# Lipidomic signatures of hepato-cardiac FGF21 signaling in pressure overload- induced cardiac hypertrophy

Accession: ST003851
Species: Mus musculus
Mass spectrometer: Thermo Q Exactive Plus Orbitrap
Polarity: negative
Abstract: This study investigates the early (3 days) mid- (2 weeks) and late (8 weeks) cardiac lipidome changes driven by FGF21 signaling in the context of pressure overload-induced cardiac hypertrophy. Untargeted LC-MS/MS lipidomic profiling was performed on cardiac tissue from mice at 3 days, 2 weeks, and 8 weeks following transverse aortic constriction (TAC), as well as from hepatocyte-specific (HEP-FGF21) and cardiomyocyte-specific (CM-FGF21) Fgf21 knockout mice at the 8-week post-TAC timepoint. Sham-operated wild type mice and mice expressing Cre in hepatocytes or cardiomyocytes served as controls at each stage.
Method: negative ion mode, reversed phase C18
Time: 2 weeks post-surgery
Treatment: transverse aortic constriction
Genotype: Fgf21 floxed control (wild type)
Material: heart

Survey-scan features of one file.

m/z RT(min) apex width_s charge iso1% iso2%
633.0371 6.05 7.7e4 77 - - -
357.0187 6.05 7.2e4 5 - - -
499.0208 6.05 7.1e4 14 - - -
679.0591 6.05 6.9e4 17 - - -
595.0223 6.05 6.5e4 8 - - -
204.9886 6.06 9.7e4 97 - - -
244.9852 6.06 7.3e4 23 - - -
597.0556 6.06 6.9e4 38 - - -
873.5411 6.07 1.8e5 9 - - -
300.9919 6.07 1.1e5 21 - - -
481.0299 6.07 7.6e4 17 - - -
796.5147 6.09 1.9e5 10 1 52 -
173.9250 6.09 1.4e5 13 - - -
218.9880 6.09 1.3e5 56 - - -
295.0013 6.09 7.8e4 54 - - -
477.0182 6.09 6.7e4 36 - - -
186.9978 6.10 1.2e5 42 - - -
836.5237 6.10 1.0e5 9 1 73 -
347.0139 6.10 7.0e4 19 - - -
348.9935 6.10 6.5e4 18 - - -
176.9970 6.11 1.0e5 38 - - -
212.9972 6.11 8.7e4 4 - - -
228.9917 6.11 6.6e4 20 - - -
885.5512 6.12 2.1e5 9 1 46 -
423.0083 6.12 9.7e4 32 - - -
451.0393 6.12 8.5e4 17 - - -
809.5183 6.12 8.5e4 25 - - -
427.0213 6.12 7.6e4 99 - - -
773.5254 6.13 1.7e5 12 - - -
245.0041 6.13 9.3e4 7 - - -
721.5022 6.13 7.3e4 12 - - -
603.0474 6.13 6.5e4 21 - - -
266.9899 6.13 6.5e4 47 - - -
535.0220 6.13 6.4e4 8 - - -
236.9953 6.15 7.0e4 58 - - -
180.9883 6.16 1.1e5 61 - - -
832.5509 6.17 1.3e5 10 1 55 -
229.0089 6.17 1.0e5 104 - - -
332.9984 6.17 9.9e4 24 - - -
323.0138 6.18 1.5e5 32 - - -
784.5507 6.18 1.4e5 8 1 56 -
289.0118 6.18 8.8e4 19 - - -
320.9982 6.18 8.4e4 26 - - -
298.9963 6.18 8.0e4 39 - - -
277.0107 6.19 7.2e4 21 - - -
313.0122 6.19 6.6e4 17 - - -
255.0061 6.19 6.6e4 50 - - -
738.4998 6.21 1.8e5 7 - - -
245.0039 6.21 8.5e4 3 - - -
840.5687 6.21 7.2e4 12 - - -
491.3419 6.23 1.7e5 6 1 24 -
547.0217 6.23 8.9e4 73 - - -
199.8502 6.23 8.3e4 9 - - -
287.9039 6.23 6.7e4 8 - - -
537.3295 6.24 1.5e5 5 - - -
284.9970 6.24 8.2e4 107 - - -
641.3592 6.24 7.9e4 5 - - -
839.5645 6.25 2.9e5 16 - - -
926.5934 6.25 1.1e5 9 - - -
212.9973 6.25 1.0e5 10 - - -
363.0093 6.25 7.4e4 31 - - -
495.0286 6.25 6.9e4 25 - - -
215.8453 6.26 1.4e5 6 - - -
332.8272 6.26 7.8e4 12 - - -
639.0479 6.26 7.5e4 5 - - -
537.0182 6.26 7.5e4 21 - - -
187.9772 6.28 2.0e5 15 - - -
487.0206 6.28 1.2e5 98 - - -
202.8564 6.28 9.5e4 5 - - -
509.0443 6.28 7.8e4 6 - - -
331.0228 6.28 6.7e4 8 - - -
341.8579 6.29 3.3e5 17 - - -
871.4446 6.29 3.3e5 6 - - -
820.5509 6.29 2.8e5 8 1 37 -
161.9124 6.29 1.2e5 4 - - -
343.8533 6.29 1.0e5 24 - - -
314.8610 6.29 1.0e5 12 - - -
157.8997 6.29 9.5e4 6 - - -
866.5926 6.32 3.5e5 8 1 61 -
311.1690 6.32 2.8e5 6 - - -
869.5556 6.32 2.7e5 6 - - -
820.5143 6.32 2.7e5 8 - - -
796.5137 6.32 2.5e5 5 - - -
885.4220 6.32 2.0e5 6 - - -
339.2002 6.32 2.0e5 6 - - -
935.4378 6.32 1.9e5 6 - - -
297.1628 6.32 1.6e5 9 - - -
473.2830 6.32 1.5e5 12 - - -
156.8936 6.32 1.4e5 12 - - -
340.8600 6.32 1.4e5 6 - - -
269.1314 6.32 1.1e5 6 - - -
395.0154 6.32 8.6e4 19 - - -
673.0518 6.32 8.3e4 14 - - -
183.9333 6.32 8.2e4 15 - - -
215.0130 6.32 7.8e4 38 - - -
585.0193 6.32 6.5e4 12 - - -
800.5241 6.35 3.4e5 7 - - -
325.1847 6.35 2.9e5 8 - - -
765.5177 6.35 2.9e5 7 - - -
887.4374 6.35 2.6e5 9 - - -
528.2389 6.35 2.6e5 7 - - -
178.9766 6.35 2.5e5 7 - - -
531.2378 6.35 2.3e5 7 - - -
780.5189 6.35 2.2e5 5 - - -
910.4396 6.35 2.2e5 7 - - -
861.5430 6.35 2.0e5 7 - - -
529.2371 6.35 1.9e5 7 - - -
886.4370 6.35 1.7e5 13 - - -
720.4979 6.35 1.7e5 6 - - -
249.9780 6.35 1.6e5 9 - - -
233.0039 6.35 1.6e5 43 - - -
173.0443 6.35 1.4e5 7 - - -
479.0337 6.35 1.3e5 14 - - -
525.2393 6.35 1.2e5 7 - - -
543.0465 6.35 1.0e5 17 - - -
481.0126 6.35 1.0e5 9 - - -
239.0142 6.35 6.9e4 14 - - -
589.0317 6.35 6.7e4 54 - - -
154.9729 6.35 6.5e4 6 - - -
192.9278 6.38 3.1e5 8 - - -
867.5510 6.38 2.9e5 11 - - -
687.5464 6.38 2.7e5 10 - - -
194.9234 6.38 1.3e5 13 - - -
902.5928 6.40 1.9e5 8 - - -
194.9877 6.40 1.2e5 44 - - -
301.0118 6.40 1.0e5 21 - - -
160.8914 6.41 1.7e5 28 - - -
838.4343 6.41 1.6e5 7 - - -
834.5677 6.42 1.7e5 13 - - -
273.0167 6.42 1.7e5 4 - - -
204.9395 6.44 2.1e5 12 - - -
904.5125 6.44 1.9e5 10 - - -
183.0064 6.44 1.1e5 15 - - -
180.9906 6.44 8.2e4 43 - - -
162.8921 6.45 2.5e5 13 - - -
849.7493 6.45 1.8e5 9 - - -
159.8926 6.45 1.2e5 29 - - -
688.5378 6.46 1.4e5 9 - - -
437.0236 6.47 1.1e5 11 - - -
233.1542 6.49 1.3e5 6 - - -
201.9399 6.49 1.1e5 14 - - -
158.8918 6.49 7.8e4 20 - - -
741.5180 6.51 3.9e5 7 - - -
156.8935 6.51 1.4e5 8 - - -
733.4832 6.51 1.0e5 5 - - -
597.0191 6.51 8.2e4 7 - - -
299.0147 6.51 7.5e4 12 - - -
838.4342 6.52 2.0e5 6 1 80 -
918.5480 6.52 1.9e5 14 - - -
724.4936 6.52 1.7e5 7 - - -
281.0057 6.52 7.6e4 5 - - -
999.4914 6.53 3.7e5 25 1 60 -
798.5294 6.53 2.6e5 8 1 45 -
998.4911 6.53 2.3e5 15 - - -
369.0365 6.53 1.5e5 3 - - -
966.5429 6.53 1.0e5 4 - - -
809.5196 6.53 1.0e5 8 - - -
573.0368 6.53 8.5e4 6 - - -
253.0104 6.53 7.4e4 22 - - -
262.9946 6.53 7.3e4 5 - - -
321.0179 6.53 6.9e4 20 - - -
732.4978 6.54 3.0e5 9 - - -
874.5613 6.54 1.5e5 21 - - -
762.5281 6.54 1.1e5 4 - - -
212.9971 6.54 7.6e4 6 - - -
159.0650 6.54 7.4e4 5 - - -
800.5450 6.55 1.4e5 5 - - -
431.0162 6.55 9.7e4 12 - - -
353.0247 6.55 9.3e4 22 - - -
198.9409 6.55 8.5e4 14 - - -
195.0065 6.55 7.7e4 24 - - -
507.0282 6.55 6.7e4 6 - - -
519.0272 6.57 1.2e5 17 - - -
816.5699 6.57 1.1e5 15 - - -
339.0085 6.57 1.0e5 27 - - -
248.9990 6.57 9.0e4 25 - - -
161.8928 6.57 8.6e4 14 - - -
433.0486 6.57 8.0e4 6 - - -
545.0430 6.57 7.6e4 9 - - -
457.0117 6.57 6.5e4 3 - - -
800.5242 6.58 1.5e5 11 1 51 -
475.0219 6.58 8.0e4 4 - - -
417.0176 6.58 7.4e4 26 - - -
511.0400 6.59 1.0e5 17 - - -
220.9837 6.59 9.2e4 10 - - -
214.9930 6.59 8.3e4 22 - - -
583.0401 6.59 7.9e4 20 - - -
497.0613 6.59 7.9e4 6 - - -
230.9870 6.59 7.7e4 7 - - -
312.9924 6.59 7.4e4 13 - - -
543.0468 6.59 7.2e4 22 - - -
279.0064 6.59 7.2e4 13 - - -
277.0107 6.59 7.1e4 12 - - -
344.9985 6.59 6.7e4 10 - - -
287.0125 6.59 6.5e4 4 - - -
383.0157 6.60 9.3e4 26 - - -
459.0277 6.60 8.6e4 10 - - -
245.0036 6.60 8.6e4 5 - - -
315.0077 6.60 8.5e4 24 - - -
822.5672 6.61 2.5e5 11 1 59 -
720.4981 6.61 1.6e5 11 - - -
373.0111 6.61 1.4e5 14 - - -
187.9772 6.61 1.1e5 11 - - -
569.0243 6.61 9.5e4 22 - - -
561.0373 6.61 9.4e4 31 - - -
533.0425 6.61 8.9e4 21 - - -
711.0656 6.61 8.5e4 4 - - -
605.0432 6.61 8.3e4 8 - - -
331.0029 6.61 8.2e4 17 - - -
716.5040 6.61 8.2e4 10 - - -
816.5409 6.61 7.6e4 4 - - -
603.0289 6.61 7.2e4 19 - - -
481.0302 6.61 6.7e4 16 - - -
228.9920 6.61 6.6e4 8 - - -
173.9250 6.62 2.0e5 10 - - -
341.0044 6.62 1.3e5 14 - - -
209.0035 6.62 1.2e5 18 - - -
305.0231 6.62 1.0e5 18 - - -
567.0284 6.62 7.4e4 22 - - -
399.0270 6.62 6.9e4 12 - - -
236.9953 6.62 6.8e4 19 - - -
241.0101 6.63 1.6e5 20 - - -
838.5612 6.63 1.2e5 17 - - -
395.0154 6.63 8.4e4 19 - - -
537.0183 6.63 7.7e4 23 - - -
264.9911 6.63 7.0e4 7 - - -
415.0216 6.64 1.2e5 16 - - -
246.9998 6.64 1.2e5 25 - - -
405.0173 6.64 1.1e5 19 - - -
817.5584 6.64 1.1e5 10 - - -
229.0089 6.64 9.7e4 26 - - -
301.0118 6.64 9.1e4 15 - - -
230.9882 6.64 8.5e4 8 - - -
601.0307 6.64 8.4e4 23 - - -
944.5640 6.64 8.1e4 10 - - -
423.0085 6.64 8.0e4 21 - - -
179.0114 6.64 7.6e4 7 - - -
367.0205 6.64 7.5e4 16 - - -
391.0028 6.64 7.1e4 23 - - -
778.5391 6.66 1.1e5 8 - - -
333.0185 6.66 1.1e5 21 - - -
283.0013 6.66 9.8e4 29 - - -
319.0023 6.66 9.4e4 18 - - -
202.9388 6.66 8.9e4 23 - - -
786.5659 6.66 7.8e4 13 - - -
187.0965 6.66 6.9e4 22 - - -
332.9990 6.66 6.8e4 21 - - -
866.5479 6.66 6.8e4 9 - - -
990.5543 6.67 1.3e5 10 - - -
273.0169 6.67 1.1e5 19 - - -
371.0152 6.67 1.0e5 13 - - -
597.0554 6.67 8.0e4 16 - - -
257.0051 6.67 7.8e4 21 - - -
761.5627 6.67 7.8e4 6 - - -
453.0186 6.67 7.3e4 19 - - -
449.0236 6.67 7.1e4 21 - - -
509.0244 6.67 6.9e4 21 - - -
173.0020 6.67 6.9e4 13 - - -
1024.5082 6.68 1.5e5 9 - - -
265.0107 6.68 1.2e5 19 - - -
497.0249 6.68 1.0e5 25 - - -
487.0206 6.68 9.5e4 23 - - -
289.0117 6.68 7.8e4 15 - - -
513.0359 6.68 7.2e4 19 - - -
164.9957 6.68 6.7e4 22 - - -
813.5277 6.68 6.6e4 10 - - -
445.0121 6.68 6.5e4 10 - - -
340.8600 6.69 1.4e5 7 - - -
212.9973 6.69 1.1e5 19 - - -
308.9981 6.69 1.1e5 13 - - -
593.0438 6.69 7.9e4 22 - - -
483.0454 6.69 7.7e4 13 - - -
427.0213 6.69 7.6e4 18 - - -
162.9976 6.69 7.3e4 21 - - -
547.0215 6.69 7.2e4 23 - - -
215.0130 6.69 7.2e4 18 - - -
750.5094 6.70 2.5e5 9 1 54 -
1025.5073 6.70 2.3e5 10 1 68 25
355.0203 6.70 1.6e5 26 - - -
760.5593 6.70 1.6e5 6 - - -
837.5849 6.70 1.2e5 8 - - -
291.0074 6.70 1.2e5 19 - - -
154.9913 6.70 8.5e4 20 - - -
385.0115 6.70 7.8e4 21 - - -
271.0212 6.70 6.9e4 12 - - -
319.0390 6.70 6.9e4 12 - - -
219.0044 6.70 6.7e4 21 - - -
397.0312 6.70 6.6e4 13 - - -
342.8556 6.71 1.5e5 12 - - -
839.5434 6.71 1.3e5 9 - - -
250.9947 6.71 1.2e5 32 - - -
991.5571 6.71 1.2e5 6 - - -
323.0138 6.71 1.2e5 12 - - -
341.8579 6.71 1.1e5 12 - - -
451.0393 6.71 9.7e4 25 - - -
206.9719 6.71 8.2e4 16 - - -
515.0153 6.71 7.5e4 21 - - -
581.0442 6.71 6.8e4 23 - - -
363.0095 6.71 6.7e4 21 - - -
629.0620 6.71 6.6e4 18 - - -
517.0312 6.71 6.5e4 8 - - -
389.0065 6.71 6.5e4 20 - - -
160.9726 6.72 1.4e5 16 - - -
351.0091 6.72 1.3e5 22 - - -
200.9972 6.72 1.3e5 18 - - -
559.0216 6.72 6.6e4 19 - - -
358.9957 6.72 6.6e4 18 - - -
337.0298 6.73 1.2e5 13 - - -
186.9978 6.73 1.1e5 25 - - -
180.9883 6.73 9.5e4 17 - - -
547.0582 6.73 7.4e4 17 - - -
401.0424 6.73 6.7e4 18 - - -
657.0385 6.73 6.6e4 18 - - -
207.0045 6.73 6.5e4 22 - - -
245.0041 6.74 9.0e4 16 - - -
192.9885 6.74 8.8e4 25 - - -
365.0248 6.74 8.5e4 25 - - -
335.0141 6.74 7.2e4 9 - - -
463.0030 6.74 6.6e4 11 - - -
197.0022 6.75 1.2e5 23 - - -
212.9102 6.75 1.1e5 7 - - -
200.1184 6.75 1.0e5 24 - - -
300.9921 6.75 8.8e4 12 - - -
814.5408 6.75 6.7e4 12 - - -
194.9233 6.75 6.6e4 18 - - -
659.5143 6.76 1.5e5 8 1 37 -
670.4828 6.76 1.3e5 10 - - -
745.5301 6.76 9.6e4 11 - - -
206.9878 6.76 9.4e4 20 - - -
477.0380 6.76 7.8e4 22 - - -
477.0183 6.76 7.2e4 18 - - -
180.9907 6.76 7.2e4 23 - - -
187.1060 6.76 7.0e4 19 - - -
772.5304 6.77 1.9e5 7 1 75 -
258.9008 6.77 1.5e5 8 - - -
201.8581 6.77 1.1e5 5 - - -
455.0146 6.77 8.0e4 21 - - -
353.0048 6.77 7.0e4 6 - - -
331.0222 6.77 6.9e4 7 - - -
700.4932 6.79 1.3e5 9 1 56 -
939.4564 6.79 1.2e5 10 - - -
554.4792 6.79 1.1e5 5 - - -
401.0059 6.79 9.1e4 9 - - -
463.0226 6.79 8.7e4 12 - - -
421.0123 6.79 6.9e4 18 - - -
856.5116 6.80 1.2e5 8 1 59 -
839.5643 6.80 6.9e4 16 - - -
790.5408 6.81 2.6e5 17 - - -
325.1847 6.81 1.7e5 30 - - -
932.4615 6.81 1.6e5 5 - - -
822.5307 6.81 1.2e5 15 - - -
339.2003 6.81 9.9e4 11 - - -
873.5509 6.83 1.2e5 10 - - -
992.4609 6.83 1.1e5 4 1 97 -
262.9951 6.83 9.4e4 16 - - -
297.1532 6.83 8.4e4 12 - - -
904.4443 6.83 6.8e4 4 - - -
231.9312 6.84 3.9e5 8 - - -
859.4447 6.84 2.2e5 6 - - -
844.5512 6.84 1.4e5 12 1 50 -
473.2830 6.84 1.1e5 27 - - -
875.5648 6.84 7.7e4 20 - - -
170.9899 6.84 7.1e4 7 - - -
276.9916 6.85 8.2e4 21 - - -
559.0412 6.85 8.1e4 20 - - -
633.0373 6.85 7.8e4 5 - - -
691.0421 6.85 7.5e4 20 - - -
705.0571 6.85 6.9e4 13 - - -
609.0384 6.85 6.9e4 10 - - -
890.4647 6.85 6.6e4 6 - - -
801.5657 6.86 1.2e5 5 - - -
637.0323 6.86 7.9e4 10 - - -
187.9408 6.87 1.4e5 9 - - -
513.0192 6.87 1.0e5 15 - - -
627.0291 6.87 7.5e4 21 - - -
281.0254 6.87 6.6e4 5 - - -
391.0236 6.87 6.6e4 6 - - -
202.9928 6.88 1.1e5 32 - - -
545.0256 6.88 1.1e5 18 - - -
367.0043 6.88 8.7e4 14 - - -
220.8867 6.88 7.4e4 7 - - -
457.0321 6.88 7.3e4 4 - - -
549.0379 6.88 7.2e4 3 - - -
655.0604 6.88 6.6e4 14 - - -
469.0297 6.89 9.6e4 28 - - -
230.9882 6.89 9.4e4 7 - - -
832.4237 6.89 9.2e4 9 1 63 -
331.0225 6.89 7.8e4 9 - - -
266.9893 6.89 7.2e4 8 - - -
747.4973 6.89 7.2e4 5 - - -
780.5187 6.90 3.5e5 9 - - -
289.0115 6.90 1.0e5 2 - - -
249.0190 6.90 9.0e4 5 - - -
651.0489 6.90 7.3e4 10 - - -
449.0072 6.90 7.2e4 11 - - -
245.0041 6.90 7.1e4 8 - - -
659.0360 6.90 6.9e4 5 - - -
395.0353 6.90 6.8e4 12 - - -
211.0015 6.90 6.6e4 4 - - -
816.5330 6.92 2.1e5 7 - - -
